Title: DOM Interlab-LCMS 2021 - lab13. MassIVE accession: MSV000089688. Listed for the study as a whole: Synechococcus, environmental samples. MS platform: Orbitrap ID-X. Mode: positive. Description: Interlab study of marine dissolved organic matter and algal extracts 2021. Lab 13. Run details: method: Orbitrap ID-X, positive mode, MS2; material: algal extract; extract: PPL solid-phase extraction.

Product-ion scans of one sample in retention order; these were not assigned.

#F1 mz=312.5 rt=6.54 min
strong (>30%): 59.1 103.2
medium (5-30%): 91.1 139.2 161.3 173.5 197.3 295.5 312.5 312.5

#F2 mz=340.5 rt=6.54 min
strong (>30%): 294.5 340.5
medium (5-30%): 80.1 95.2 175.3 202.3 203.3 207.3 234.4 262.4

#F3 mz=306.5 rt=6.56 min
strong (>30%): 288.5 306.5
medium (5-30%): 137.2 162.3 265.4 270.5 289.5 306.5
weak (<5%): 134.2 146.2

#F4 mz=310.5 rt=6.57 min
strong (>30%): 310.5
medium (5-30%): 99.1 135.2 160.2 161.3 173.5 212.3 292.5 310.5 310.5

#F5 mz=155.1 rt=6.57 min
strong (>30%): 73.1 114.1 114.2 155.3
medium (5-30%): 55.1 73.0 91.0 95.1 95.2 132.1

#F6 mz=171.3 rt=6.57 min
strong (>30%): 72.1 89.2 171.3
medium (5-30%): 55.1 57.1 83.2 130.3 131.1
weak (<5%): 70.1 149.1

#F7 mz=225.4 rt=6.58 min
strong (>30%): 71.1 99.1 107.2 183.3 207.3
medium (5-30%): 118.1 149.2 167.3 225.4 225.4

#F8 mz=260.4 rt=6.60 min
strong (>30%): 207.3 225.4 260.5
medium (5-30%): 99.1 137.2 149.2 173.5 189.3 228.4 260.4

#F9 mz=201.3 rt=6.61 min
strong (>30%): 138.2 169.2 184.2 186.2 201.3
medium (5-30%): 99.1 123.2 123.2 151.2 171.2

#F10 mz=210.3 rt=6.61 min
strong (>30%): 146.2 193.3 194.3 210.3
medium (5-30%): 109.2 130.2 146.2 177.2 178.2 210.3

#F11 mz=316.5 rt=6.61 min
strong (>30%): 99.1 183.3
medium (5-30%): 119.2 123.2 155.3 165.3
weak (<5%): 137.2 147.2 184.3 201.3

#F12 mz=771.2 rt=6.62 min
strong (>30%): 147.2 173.5 191.3
medium (5-30%): 95.1 145.2 173.6 189.3 235.3 718.1 771.2
